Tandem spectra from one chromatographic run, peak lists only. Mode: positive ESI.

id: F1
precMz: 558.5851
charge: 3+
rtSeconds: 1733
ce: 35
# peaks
- 456.555;14
- 462.344;92
- 465.509;14
- 471.045;8
- 471.751;100
- 497.323;4
- 503.362;20
- 509.431;9
- 537.392;5
- 543.158;5
- 546.709;20
- 547.391;5
- 706.733;6
- 707.351;4

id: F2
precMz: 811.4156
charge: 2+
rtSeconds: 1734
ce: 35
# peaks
- 666.039;15
- 680.112;73
- 680.999;19
- 722.671;21
- 736.355;76
- 737.024;100
- 788.221;33
- 793.623;14
- 801.722;10
- 994.400;8
- 1065.564;13
- 1164.514;22
- 1165.540;17
- 1221.614;10

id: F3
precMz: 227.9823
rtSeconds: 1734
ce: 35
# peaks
- 102.058;8
- 158.202;8
- 169.173;6
- 182.056;6
- 186.871;100
- 191.175;6
- 200.191;8
- 207.217;13
- 208.940;32
- 210.044;34
- 211.064;88
- 212.101;68
- 213.075;17
- 218.826;14

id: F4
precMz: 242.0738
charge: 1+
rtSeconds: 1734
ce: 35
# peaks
- 135.062;13
- 140.954;15
- 148.870;19
- 157.148;26
- 175.836;19
- 185.171;19
- 199.032;37
- 201.053;93
- 204.201;25
- 206.203;18
- 224.128;100
- 225.202;21
- 225.934;25
- 233.260;13

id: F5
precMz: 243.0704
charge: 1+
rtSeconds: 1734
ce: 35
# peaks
- 161.092;12
- 165.185;8
- 170.146;8
- 176.927;9
- 186.052;16
- 187.202;7
- 197.139;11
- 199.071;19
- 201.897;54
- 207.161;40
- 214.983;26
- 225.120;100
- 227.244;12
- 228.856;8

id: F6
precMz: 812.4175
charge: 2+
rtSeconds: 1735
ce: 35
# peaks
- 667.022;10
- 680.739;41
- 681.516;13
- 723.624;10
- 737.163;100
- 737.987;33
- 789.010;24
- 794.600;8
- 802.744;8
- 1066.495;5
- 1067.468;5
- 1165.601;11
- 1166.537;16
- 1223.600;6

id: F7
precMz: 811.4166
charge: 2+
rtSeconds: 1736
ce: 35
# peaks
- 666.054;15
- 680.067;75
- 681.041;14
- 722.681;19
- 736.279;77
- 737.025;100
- 788.222;35
- 793.743;10
- 801.695;7
- 1065.490;11
- 1066.557;7
- 1164.514;27
- 1165.484;15
- 1221.627;11

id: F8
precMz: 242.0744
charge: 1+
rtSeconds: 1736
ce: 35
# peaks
- 93.120;11
- 116.016;16
- 172.174;17
- 181.995;12
- 195.132;18
- 196.899;13
- 198.064;53
- 199.986;20
- 200.993;100
- 211.193;13
- 214.008;35
- 224.253;65
- 225.062;16
- 232.908;12

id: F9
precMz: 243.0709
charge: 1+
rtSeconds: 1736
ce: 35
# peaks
- 155.106;13
- 159.197;33
- 196.795;42
- 197.845;16
- 199.064;30
- 200.196;22
- 201.208;27
- 202.109;61
- 214.863;29
- 225.165;100
- 226.907;15
- 229.278;41
- 234.962;58
- 235.821;39

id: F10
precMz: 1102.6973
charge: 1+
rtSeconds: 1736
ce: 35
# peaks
- 485.295;15
- 486.240;17
- 504.262;8
- 607.311;10
- 608.318;10
- 647.421;18
- 648.432;28
- 665.280;76
- 666.263;100
- 892.482;10
- 971.539;9
- 989.467;9
- 1044.482;33
- 1084.664;44

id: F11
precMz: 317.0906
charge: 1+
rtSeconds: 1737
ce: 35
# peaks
- 223.075;13
- 251.890;19
- 253.179;29
- 261.037;28
- 271.115;99
- 273.130;29
- 275.860;73
- 281.137;22
- 285.046;19
- 299.243;100
- 300.773;27
- 302.179;11
- 308.775;19
- 309.720;16

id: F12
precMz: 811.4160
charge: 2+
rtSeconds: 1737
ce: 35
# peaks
- 665.812;7
- 666.496;7
- 680.130;49
- 681.016;10
- 722.610;11
- 727.923;6
- 736.560;100
- 737.511;20
- 788.092;17
- 802.029;5
- 1065.575;8
- 1164.531;17
- 1165.513;11
- 1221.676;6

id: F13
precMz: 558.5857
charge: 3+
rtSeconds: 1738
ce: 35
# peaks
- 456.442;10
- 462.327;86
- 463.007;7
- 465.597;14
- 471.708;100
- 497.523;6
- 503.299;24
- 509.438;9
- 537.216;5
- 543.965;4
- 546.820;25
- 547.692;5
- 583.337;4
- 706.667;4

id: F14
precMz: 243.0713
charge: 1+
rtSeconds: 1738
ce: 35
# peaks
- 98.856;9
- 116.012;7
- 129.163;6
- 137.971;8
- 185.225;6
- 197.232;7
- 200.106;6
- 201.930;12
- 211.138;16
- 223.920;10
- 225.122;100
- 230.763;17
- 235.215;35
- 236.003;7

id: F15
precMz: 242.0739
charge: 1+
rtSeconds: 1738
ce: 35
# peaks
- 165.997;14
- 171.000;27
- 176.023;23
- 200.810;100
- 209.240;22
- 212.193;49
- 219.048;27
- 223.177;15
- 224.089;91
- 225.121;17
- 226.181;14
- 227.070;18
- 230.265;19
- 240.207;15

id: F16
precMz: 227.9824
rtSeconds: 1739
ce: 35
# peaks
- 88.088;4
- 102.121;3
- 163.009;2
- 165.150;6
- 169.077;3
- 182.107;5
- 186.928;25
- 195.168;5
- 197.962;3
- 207.151;12
- 209.090;16
- 210.893;100
- 212.068;28
- 213.103;3

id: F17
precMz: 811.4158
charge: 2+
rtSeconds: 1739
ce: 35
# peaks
- 666.086;12
- 680.073;46
- 681.025;10
- 722.680;11
- 736.586;100
- 737.527;22
- 788.108;19
- 793.245;7
- 801.708;5
- 1065.430;7
- 1164.531;15
- 1165.542;11
- 1221.557;6
- 1222.535;5

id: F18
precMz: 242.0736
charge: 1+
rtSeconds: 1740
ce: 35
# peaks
- 88.002;11
- 157.061;22
- 168.978;12
- 172.221;11
- 184.049;14
- 186.115;21
- 198.109;13
- 200.235;33
- 201.132;90
- 203.760;13
- 210.187;16
- 224.267;37
- 232.988;100
- 239.237;10

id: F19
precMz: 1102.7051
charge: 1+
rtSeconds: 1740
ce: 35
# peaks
- 339.155;7
- 485.346;13
- 486.281;13
- 607.425;9
- 647.339;19
- 648.330;30
- 665.331;76
- 666.372;100
- 892.417;10
- 893.510;11
- 971.496;8
- 1044.440;19
- 1083.864;8
- 1084.748;34

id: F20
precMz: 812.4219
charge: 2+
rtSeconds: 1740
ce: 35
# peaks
- 666.708;15
- 680.203;25
- 681.025;61
- 723.567;17
- 736.737;49
- 737.378;100
- 737.981;40
- 789.038;34
- 794.174;13
- 802.741;10
- 1164.730;9
- 1165.608;15
- 1166.603;22
- 1223.611;10

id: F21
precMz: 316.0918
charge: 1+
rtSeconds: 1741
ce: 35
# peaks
- 219.076;14
- 270.136;47
- 272.213;27
- 273.068;30
- 274.144;19
- 274.997;44
- 288.299;33
- 289.779;18
- 292.747;14
- 298.248;100
- 299.805;14
- 302.221;16
- 306.349;20
- 308.200;23

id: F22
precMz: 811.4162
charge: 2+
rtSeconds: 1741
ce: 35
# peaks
- 665.774;7
- 666.550;9
- 680.077;51
- 681.066;9
- 722.374;9
- 723.218;8
- 736.585;100
- 737.491;21
- 787.871;11
- 788.582;11
- 793.561;8
- 1065.459;8
- 1164.574;19
- 1165.586;9

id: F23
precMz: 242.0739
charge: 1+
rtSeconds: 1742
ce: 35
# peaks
- 123.147;34
- 169.195;20
- 182.063;12
- 185.212;17
- 198.247;19
- 201.095;100
- 204.015;13
- 205.139;11
- 206.110;25
- 211.888;14
- 214.260;19
- 221.197;45
- 224.239;92
- 232.861;37

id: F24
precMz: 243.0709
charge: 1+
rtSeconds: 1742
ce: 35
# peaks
- 102.094;9
- 145.158;8
- 173.181;7
- 183.006;15
- 197.082;7
- 201.825;17
- 211.143;9
- 212.988;17
- 221.243;11
- 225.171;100
- 226.150;8
- 231.145;6
- 234.143;10
- 235.214;32

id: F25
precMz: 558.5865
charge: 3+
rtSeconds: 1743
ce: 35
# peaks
- 456.968;7
- 461.761;11
- 462.547;96
- 465.476;9
- 466.104;9
- 471.628;100
- 472.342;10
- 497.826;6
- 503.312;20
- 509.319;5
- 543.184;6
- 546.809;36
- 583.480;6
- 707.159;6

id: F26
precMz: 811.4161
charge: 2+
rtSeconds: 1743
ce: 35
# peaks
- 666.089;13
- 679.866;27
- 680.507;35
- 722.624;14
- 736.570;100
- 737.462;21
- 787.899;11
- 788.549;12
- 793.134;9
- 794.174;6
- 1065.417;7
- 1164.505;21
- 1165.520;10
- 1221.602;6

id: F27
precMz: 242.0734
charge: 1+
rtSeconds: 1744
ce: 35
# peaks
- 135.173;11
- 156.073;12
- 184.026;10
- 196.112;21
- 200.877;100
- 204.016;34
- 205.895;20
- 214.020;12
- 219.009;29
- 221.031;21
- 222.074;18
- 223.279;10
- 224.191;83
- 232.946;13

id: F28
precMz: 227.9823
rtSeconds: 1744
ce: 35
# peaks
- 99.063;3
- 184.225;6
- 186.986;100
- 193.193;4
- 195.230;4
- 200.197;3
- 204.836;5
- 207.247;7
- 208.998;9
- 210.076;9
- 211.043;31
- 212.063;40
- 213.192;4
- 214.214;4

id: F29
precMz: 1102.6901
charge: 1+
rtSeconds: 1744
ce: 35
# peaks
- 485.284;13
- 486.239;15
- 487.305;6
- 607.439;9
- 608.459;8
- 647.271;17
- 648.433;27
- 665.276;73
- 666.360;100
- 892.291;11
- 971.582;6
- 989.556;6
- 1044.498;34
- 1084.697;37

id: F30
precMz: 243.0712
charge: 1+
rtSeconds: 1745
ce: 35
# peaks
- 77.112;23
- 153.141;30
- 173.040;19
- 184.894;21
- 201.232;17
- 202.030;22
- 207.134;21
- 208.039;17
- 210.914;17
- 215.169;25
- 222.221;64
- 225.191;100
- 226.063;27
- 235.277;76

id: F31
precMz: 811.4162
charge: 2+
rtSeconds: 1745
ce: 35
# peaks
- 665.771;10
- 666.403;8
- 680.125;76
- 681.067;11
- 722.635;16
- 736.368;100
- 737.108;90
- 788.143;25
- 793.198;8
- 1065.510;9
- 1066.540;8
- 1164.534;22
- 1165.533;14
- 1221.699;9

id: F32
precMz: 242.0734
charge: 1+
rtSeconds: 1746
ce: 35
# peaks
- 88.020;7
- 97.057;7
- 157.171;18
- 168.200;12
- 176.038;10
- 177.030;8
- 201.032;100
- 205.990;24
- 208.852;12
- 214.107;14
- 219.119;9
- 224.203;14
- 225.278;7
- 234.116;7

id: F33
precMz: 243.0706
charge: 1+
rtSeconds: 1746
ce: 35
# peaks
- 130.150;16
- 157.090;12
- 168.889;17
- 173.198;19
- 185.983;11
- 200.120;25
- 202.140;49
- 214.913;27
- 225.106;100
- 226.021;24
- 226.971;16
- 231.021;20
- 234.008;11
- 235.002;29

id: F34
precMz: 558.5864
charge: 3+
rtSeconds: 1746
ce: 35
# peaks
- 456.585;15
- 461.840;7
- 462.547;87
- 465.788;13
- 471.084;9
- 471.776;100
- 503.623;16
- 509.470;10
- 537.867;4
- 546.411;12
- 547.113;18
- 583.394;5
- 693.065;3
- 707.074;6

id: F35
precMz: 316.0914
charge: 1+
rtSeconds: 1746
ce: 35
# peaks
- 255.249;19
- 261.030;23
- 269.233;24
- 270.331;55
- 273.255;100
- 274.136;42
- 274.935;34
- 281.335;30
- 283.238;27
- 288.146;51
- 293.168;30
- 294.708;55
- 298.357;69
- 300.206;21

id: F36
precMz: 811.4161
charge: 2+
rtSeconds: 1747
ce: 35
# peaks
- 666.050;23
- 680.128;86
- 681.059;11
- 722.643;24
- 736.313;92
- 737.006;100
- 787.916;19
- 788.542;19
- 793.162;11
- 801.697;10
- 1065.449;12
- 1164.490;28
- 1165.474;18
- 1221.639;10

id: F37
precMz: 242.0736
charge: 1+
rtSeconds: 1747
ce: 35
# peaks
- 116.148;8
- 177.160;11
- 185.157;12
- 190.136;10
- 199.046;17
- 201.049;100
- 204.240;17
- 206.050;30
- 207.099;11
- 212.245;16
- 213.079;9
- 219.188;16
- 224.207;70
- 225.284;16

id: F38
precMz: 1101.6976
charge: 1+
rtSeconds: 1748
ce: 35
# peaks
- 339.255;9
- 485.297;22
- 486.157;14
- 607.151;8
- 608.192;12
- 647.321;14
- 648.417;32
- 665.298;78
- 666.242;100
- 892.470;9
- 893.378;7
- 1044.513;31
- 1083.983;11
- 1084.696;40

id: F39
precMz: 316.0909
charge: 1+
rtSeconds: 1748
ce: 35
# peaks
- 145.161;12
- 147.951;13
- 184.184;11
- 255.971;15
- 260.996;44
- 270.243;28
- 271.964;11
- 272.743;14
- 273.344;33
- 274.254;12
- 275.032;24
- 297.238;29
- 298.175;100
- 301.945;14

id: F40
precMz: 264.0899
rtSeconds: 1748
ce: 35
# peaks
- 180.083;2
- 207.161;2
- 208.175;2
- 218.041;8
- 223.082;4
- 235.924;8
- 237.053;4
- 246.260;16
- 247.129;5
- 248.156;2
- 249.013;100
- 254.929;2
- 259.979;3

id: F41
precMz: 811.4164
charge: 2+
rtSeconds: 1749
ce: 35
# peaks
- 665.739;8
- 666.468;6
- 680.093;49
- 680.990;12
- 723.130;11
- 736.631;100
- 737.560;13
- 788.163;20
- 793.381;8
- 1065.548;6
- 1164.558;17
- 1165.498;10
- 1221.584;6
- 1222.590;5

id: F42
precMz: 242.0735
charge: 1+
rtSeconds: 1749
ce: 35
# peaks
- 78.941;8
- 157.153;37
- 196.197;9
- 198.184;13
- 199.104;20
- 200.998;100
- 203.934;53
- 206.264;9
- 214.006;15
- 219.128;25
- 220.209;18
- 223.201;19
- 224.256;76
- 225.060;16

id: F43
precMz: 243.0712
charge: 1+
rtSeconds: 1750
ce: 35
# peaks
- 155.107;3
- 159.838;8
- 167.202;7
- 170.938;3
- 185.206;4
- 199.174;6
- 200.099;6
- 201.163;4
- 201.981;6
- 207.049;7
- 217.993;3
- 225.167;100
- 235.159;7
- 235.766;23

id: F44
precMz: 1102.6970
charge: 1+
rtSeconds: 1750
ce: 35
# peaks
- 339.141;7
- 485.432;10
- 486.403;15
- 607.360;6
- 608.344;7
- 647.287;22
- 648.369;26
- 665.276;68
- 666.375;100
- 892.519;6
- 989.329;9
- 1044.487;25
- 1083.976;8
- 1084.779;36

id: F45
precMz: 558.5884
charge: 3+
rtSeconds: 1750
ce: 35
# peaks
- 456.353;14
- 461.812;10
- 462.461;78
- 465.747;12
- 471.096;14
- 471.753;100
- 503.491;25
- 509.003;5
- 509.733;4
- 538.010;4
- 546.435;11
- 547.219;20
- 583.287;5
- 707.017;7

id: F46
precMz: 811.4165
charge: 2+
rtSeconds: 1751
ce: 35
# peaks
- 666.155;11
- 679.798;24
- 680.498;32
- 722.669;11
- 736.592;100
- 737.613;16
- 787.868;6
- 788.581;8
- 793.221;7
- 793.982;6
- 1065.490;6
- 1164.565;15
- 1165.585;10
- 1221.564;5

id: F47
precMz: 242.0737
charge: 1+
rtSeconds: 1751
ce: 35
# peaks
- 124.063;26
- 144.032;18
- 155.066;26
- 158.993;20
- 183.023;20
- 196.111;19
- 199.211;16
- 201.041;100
- 204.056;56
- 206.141;67
- 213.779;24
- 221.793;20
- 224.178;67
- 225.061;23

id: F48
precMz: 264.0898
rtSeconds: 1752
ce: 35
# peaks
- 180.002;4
- 208.137;2
- 218.005;6
- 235.981;9
- 245.237;3
- 246.252;8
- 248.254;8
- 249.034;100
- 250.986;3

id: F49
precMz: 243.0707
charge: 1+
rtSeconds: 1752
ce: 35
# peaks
- 113.063;8
- 155.136;7
- 183.005;8
- 197.211;8
- 198.991;14
- 201.206;20
- 207.033;10
- 211.024;11
- 221.899;21
- 222.803;16
- 225.154;100
- 227.147;16
- 229.114;10
- 234.808;22

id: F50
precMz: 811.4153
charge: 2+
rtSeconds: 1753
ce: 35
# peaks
- 666.073;12
- 680.133;50
- 681.071;8
- 722.656;11
- 736.595;100
- 737.570;13
- 788.139;20
- 793.624;6
- 801.738;6
- 1065.513;7
- 1164.538;15
- 1165.568;10
- 1221.513;7
- 1222.533;5

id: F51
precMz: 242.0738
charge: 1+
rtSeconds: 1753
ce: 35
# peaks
- 123.052;7
- 144.147;7
- 145.129;9
- 168.894;12
- 196.026;7
- 198.979;13
- 200.893;100
- 203.962;13
- 205.139;7
- 210.095;14
- 214.061;13
- 221.176;11
- 224.066;68
- 233.024;26

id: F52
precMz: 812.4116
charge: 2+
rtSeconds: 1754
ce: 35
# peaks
- 667.121;11
- 679.822;7
- 680.705;44
- 681.501;15
- 723.648;11
- 736.777;30
- 737.546;100
- 738.634;8
- 788.832;14
- 789.587;11
- 794.203;10
- 802.776;9
- 1165.558;11
- 1166.566;15

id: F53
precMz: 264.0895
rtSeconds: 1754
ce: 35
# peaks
- 180.134;2
- 217.837;7
- 223.135;8
- 236.013;6
- 236.843;2
- 245.148;2
- 246.249;15
- 247.005;5
- 248.988;100
- 254.960;3

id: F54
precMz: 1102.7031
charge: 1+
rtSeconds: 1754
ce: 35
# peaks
- 485.354;17
- 486.358;17
- 607.247;7
- 608.278;7
- 647.268;12
- 648.312;33
- 665.236;70
- 666.301;100
- 892.475;6
- 893.376;14
- 971.453;9
- 1043.878;6
- 1044.557;28
- 1084.572;47

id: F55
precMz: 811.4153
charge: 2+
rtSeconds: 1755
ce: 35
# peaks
- 665.780;11
- 666.547;15
- 680.088;72
- 680.903;11
- 722.655;22
- 736.340;100
- 737.016;99
- 788.118;25
- 793.259;9
- 801.763;10
- 1065.452;10
- 1164.523;22
- 1165.575;15
- 1221.547;11

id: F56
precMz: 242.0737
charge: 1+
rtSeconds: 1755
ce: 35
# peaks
- 102.072;11
- 140.054;12
- 178.038;11
- 186.104;13
- 195.945;19
- 196.965;9
- 200.955;77
- 203.915;26
- 206.161;27
- 214.050;24
- 221.241;21
- 223.230;13
- 224.147;100
- 226.262;23

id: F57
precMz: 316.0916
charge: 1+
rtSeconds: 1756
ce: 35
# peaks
- 177.153;43
- 203.227;48
- 240.855;24
- 261.102;71
- 269.170;21
- 270.099;100
- 274.970;42
- 279.129;43
- 286.176;30
- 287.323;25
- 288.222;99
- 299.246;27
- 302.103;23
- 308.346;26

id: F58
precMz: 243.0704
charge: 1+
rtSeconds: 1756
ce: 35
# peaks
- 123.158;14
- 130.037;8
- 147.057;11
- 185.115;11
- 196.924;8
- 198.777;35
- 202.161;39
- 205.145;18
- 206.796;35
- 214.212;20
- 222.125;29
- 225.193;100
- 233.823;19
- 235.140;57

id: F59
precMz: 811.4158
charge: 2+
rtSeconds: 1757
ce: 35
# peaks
- 666.157;14
- 679.809;28
- 680.605;37
- 722.417;7
- 723.071;9
- 736.627;100
- 737.544;15
- 787.856;10
- 788.679;14
- 793.210;7
- 801.734;7
- 1065.513;7
- 1164.548;17
- 1165.555;10

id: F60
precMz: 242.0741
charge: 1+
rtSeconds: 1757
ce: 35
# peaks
- 107.135;8
- 120.129;14
- 120.942;10
- 135.097;9
- 195.149;8
- 197.857;10
- 198.775;8
- 201.180;77
- 204.040;15
- 205.034;11
- 206.021;32
- 210.261;13
- 224.206;100
- 226.182;11

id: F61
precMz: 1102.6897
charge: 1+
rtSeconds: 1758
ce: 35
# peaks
- 339.230;7
- 485.257;18
- 486.236;22
- 607.245;7
- 608.342;7
- 647.192;18
- 648.254;31
- 665.220;80
- 666.283;100
- 892.400;7
- 893.363;10
- 1043.506;7
- 1044.486;28
- 1084.609;46

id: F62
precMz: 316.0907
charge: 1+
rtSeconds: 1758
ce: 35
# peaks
- 177.204;50
- 215.188;38
- 261.090;100
- 269.821;57
- 272.775;61
- 273.737;65
- 274.955;54
- 288.279;52
- 293.068;45
- 295.163;57
- 300.300;61
- 300.996;82
- 304.251;47
- 307.201;98

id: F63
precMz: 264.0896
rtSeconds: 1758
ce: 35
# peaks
- 180.014;5
- 218.104;9
- 223.135;2
- 235.897;9
- 245.292;3
- 246.280;16
- 247.281;5
- 248.958;100
- 249.854;3
- 255.279;5
- 259.962;3

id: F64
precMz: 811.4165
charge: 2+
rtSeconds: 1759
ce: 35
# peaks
- 666.032;16
- 679.836;29
- 680.510;48
- 722.659;23
- 736.342;70
- 736.968;100
- 737.895;9
- 788.273;30
- 793.440;11
- 1065.393;12
- 1066.536;9
- 1164.572;23
- 1165.514;19
- 1221.460;9

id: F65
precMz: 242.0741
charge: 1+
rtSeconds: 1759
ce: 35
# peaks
- 165.969;11
- 168.032;33
- 173.147;14
- 186.223;14
- 197.056;14
- 200.906;100
- 203.974;9
- 211.185;12
- 214.198;16
- 221.012;29
- 222.100;13
- 224.123;65
- 225.234;35
- 233.010;13

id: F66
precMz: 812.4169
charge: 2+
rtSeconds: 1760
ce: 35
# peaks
- 666.798;12
- 680.339;32
- 681.144;49
- 723.566;15
- 736.652;33
- 737.376;100
- 738.046;27
- 789.020;27
- 794.526;10
- 802.673;11
- 1164.583;7
- 1165.545;11
- 1166.563;17
- 1223.622;8

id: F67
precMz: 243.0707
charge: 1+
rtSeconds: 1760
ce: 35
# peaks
- 116.000;21
- 150.151;15
- 158.106;20
- 168.817;23
- 186.079;14
- 196.930;26
- 211.132;27
- 212.179;29
- 222.239;88
- 224.086;19
- 225.116;100
- 228.859;27
- 233.918;19
- 235.084;53

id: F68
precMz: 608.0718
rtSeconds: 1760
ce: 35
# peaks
- 353.021;2
- 363.266;8
- 365.229;2
- 395.223;100
- 396.204;22
- 427.027;3
- 441.936;14
- 560.995;3
- 575.251;4
- 576.225;3
- 589.396;3
- 590.044;17
- 591.895;7

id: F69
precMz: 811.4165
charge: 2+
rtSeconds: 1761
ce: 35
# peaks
- 666.085;15
- 680.131;49
- 681.012;7
- 722.621;13
- 736.561;100
- 737.409;17
- 788.153;19
- 793.235;6
- 794.099;6
- 802.008;7
- 1065.492;8
- 1164.587;18
- 1165.558;11
- 1221.586;7

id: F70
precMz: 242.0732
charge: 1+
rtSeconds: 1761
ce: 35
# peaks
- 123.107;39
- 138.018;22
- 157.205;47
- 185.166;20
- 188.129;20
- 199.218;20
- 200.827;100
- 203.854;26
- 206.068;24
- 220.176;32
- 223.102;37
- 225.196;54
- 226.115;19
- 235.165;34

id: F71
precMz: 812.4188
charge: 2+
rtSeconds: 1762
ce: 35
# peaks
- 666.699;10
- 680.200;16
- 680.849;30
- 681.491;13
- 723.594;9
- 737.190;100
- 738.117;29
- 788.905;18
- 789.659;6
- 794.246;9
- 802.693;9
- 1165.522;9
- 1166.544;13
- 1223.533;5

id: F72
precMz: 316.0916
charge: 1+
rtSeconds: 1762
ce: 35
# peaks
- 215.935;26
- 251.234;16
- 260.049;17
- 261.001;36
- 267.046;18
- 270.136;58
- 273.230;57
- 275.171;28
- 279.001;14
- 284.194;21
- 287.981;33
- 297.219;37
- 298.228;100
- 306.672;52

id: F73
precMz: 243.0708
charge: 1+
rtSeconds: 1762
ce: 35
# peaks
- 151.169;10
- 158.149;9
- 161.133;19
- 184.789;12
- 193.108;8
- 201.203;27
- 201.862;36
- 207.109;16
- 220.988;10
- 223.202;19
- 225.237;100
- 225.937;8
- 233.992;41
- 235.098;46

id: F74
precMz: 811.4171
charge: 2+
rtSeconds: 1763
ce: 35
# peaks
- 665.782;8
- 666.482;6
- 680.127;49
- 681.011;6
- 722.585;12
- 736.557;100
- 737.485;18
- 788.051;18
- 793.193;7
- 794.216;6
- 1065.470;7
- 1164.542;15
- 1165.543;9
- 1221.563;6

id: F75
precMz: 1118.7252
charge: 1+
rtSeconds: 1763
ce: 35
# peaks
- 485.065;42
- 909.564;43
- 1048.380;48
- 1090.084;82
- 1105.272;100

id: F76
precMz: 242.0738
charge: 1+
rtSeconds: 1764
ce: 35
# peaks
- 114.018;11
- 157.150;17
- 171.129;15
- 185.080;29
- 186.234;16
- 196.112;17
- 200.803;100
- 204.091;50
- 205.790;27
- 212.188;32
- 213.909;33
- 221.796;27
- 223.262;26
- 229.264;12

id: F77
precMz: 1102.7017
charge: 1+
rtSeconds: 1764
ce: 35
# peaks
- 339.234;9
- 485.158;17
- 486.243;21
- 608.277;10
- 647.320;24
- 648.294;33
- 665.355;87
- 666.396;100
- 892.375;9
- 893.353;14
- 989.452;7
- 1044.115;19
- 1044.725;10
- 1084.552;44

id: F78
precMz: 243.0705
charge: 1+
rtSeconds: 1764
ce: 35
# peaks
- 185.198;26
- 186.058;24
- 193.187;33
- 197.063;47
- 199.085;100
- 200.241;23
- 212.983;52
- 213.857;52
- 216.133;22
- 223.238;25
- 228.194;38
- 230.801;64
- 231.819;68
- 234.121;39

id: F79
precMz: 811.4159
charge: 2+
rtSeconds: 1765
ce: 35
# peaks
- 666.040;16
- 679.876;46
- 680.602;47
- 722.655;19
- 736.337;100
- 737.059;82
- 788.115;26
- 789.069;8
- 793.408;12
- 801.712;9
- 1065.435;11
- 1164.483;24
- 1165.489;15
- 1221.630;11

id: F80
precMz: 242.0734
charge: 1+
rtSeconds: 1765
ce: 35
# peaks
- 130.121;27
- 171.057;20
- 176.174;15
- 186.197;11
- 196.112;17
- 197.092;17
- 200.956;100
- 203.010;25
- 204.037;26
- 206.059;13
- 211.924;24
- 221.768;46
- 226.102;16
- 233.960;30

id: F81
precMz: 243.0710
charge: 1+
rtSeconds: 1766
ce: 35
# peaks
- 102.126;12
- 158.031;11
- 185.190;13
- 197.039;23
- 199.185;11
- 201.215;17
- 202.079;12
- 203.079;9
- 215.238;15
- 219.795;11
- 225.179;46
- 232.123;12
- 234.965;100
- 235.768;36

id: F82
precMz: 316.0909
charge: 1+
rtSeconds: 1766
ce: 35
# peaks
- 204.100;19
- 239.288;14
- 256.215;17
- 258.192;44
- 260.912;69
- 270.029;70
- 273.278;78
- 274.729;74
- 279.014;36
- 284.086;35
- 294.137;37
- 297.317;42
- 298.189;100
- 300.291;19

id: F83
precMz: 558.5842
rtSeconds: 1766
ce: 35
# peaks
- 456.487;15
- 462.388;87
- 466.357;4
- 471.685;100
- 497.047;3
- 497.902;3
- 503.368;21
- 509.180;5
- 537.585;6
- 541.167;3
- 543.220;6
- 544.097;2
- 546.560;14
- 547.285;16

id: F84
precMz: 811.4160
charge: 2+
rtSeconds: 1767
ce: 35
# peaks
- 666.017;13
- 680.096;52
- 680.938;10
- 722.573;12
- 736.581;100
- 737.504;24
- 788.120;19
- 793.358;10
- 801.700;6
- 1065.432;8
- 1164.544;17
- 1165.532;11
- 1221.564;8
- 1222.584;6

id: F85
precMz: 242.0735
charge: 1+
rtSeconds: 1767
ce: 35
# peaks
- 102.085;24
- 168.037;20
- 168.935;17
- 172.160;24
- 196.989;16
- 201.017;100
- 203.942;68
- 205.821;21
- 212.203;33
- 215.099;15
- 218.887;20
- 223.146;32
- 224.218;31
- 226.075;46

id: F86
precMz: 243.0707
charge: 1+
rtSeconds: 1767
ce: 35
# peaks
- 123.145;19
- 151.173;12
- 169.091;20
- 200.140;13
- 201.107;20
- 202.089;34
- 203.204;16
- 212.173;37
- 213.148;15
- 222.147;37
- 224.993;100
- 226.161;30
- 228.900;30
- 234.814;28

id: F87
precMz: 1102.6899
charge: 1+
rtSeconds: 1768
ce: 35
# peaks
- 485.280;17
- 486.345;18
- 607.262;10
- 608.430;7
- 647.317;28
- 648.355;27
- 665.295;100
- 666.285;78
- 892.486;11
- 893.460;8
- 971.471;7
- 1044.515;31
- 1083.784;14
- 1084.644;35

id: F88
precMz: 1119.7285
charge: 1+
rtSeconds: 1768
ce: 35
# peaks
- 511.341;33
- 542.976;18
- 609.084;28
- 755.913;77
- 881.942;11
- 1073.236;100
- 1102.889;19
- 1110.799;69

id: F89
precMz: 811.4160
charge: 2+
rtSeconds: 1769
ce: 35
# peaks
- 666.087;14
- 680.109;52
- 681.053;9
- 722.425;9
- 723.133;6
- 736.576;100
- 737.455;17
- 787.854;9
- 788.598;12
- 793.323;8
- 801.790;6
- 1164.483;17
- 1165.518;8
- 1221.605;7

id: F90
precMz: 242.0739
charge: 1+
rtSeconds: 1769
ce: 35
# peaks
- 116.132;11
- 123.111;9
- 157.155;10
- 170.110;11
- 172.170;19
- 198.039;20
- 198.934;11
- 199.987;20
- 201.007;87
- 203.922;32
- 206.073;19
- 214.212;50
- 219.140;23
- 224.144;100

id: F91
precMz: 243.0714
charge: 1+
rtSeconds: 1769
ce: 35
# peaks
- 132.983;16
- 177.064;26
- 192.976;19
- 197.053;17
- 200.039;16
- 200.903;20
- 201.889;16
- 207.078;20
- 213.201;24
- 220.132;23
- 224.257;17
- 225.191;100
- 234.066;44
- 235.119;46

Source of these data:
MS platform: LTQ-FT (Thermo Fisher Scientific)
This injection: a blank or control run
Data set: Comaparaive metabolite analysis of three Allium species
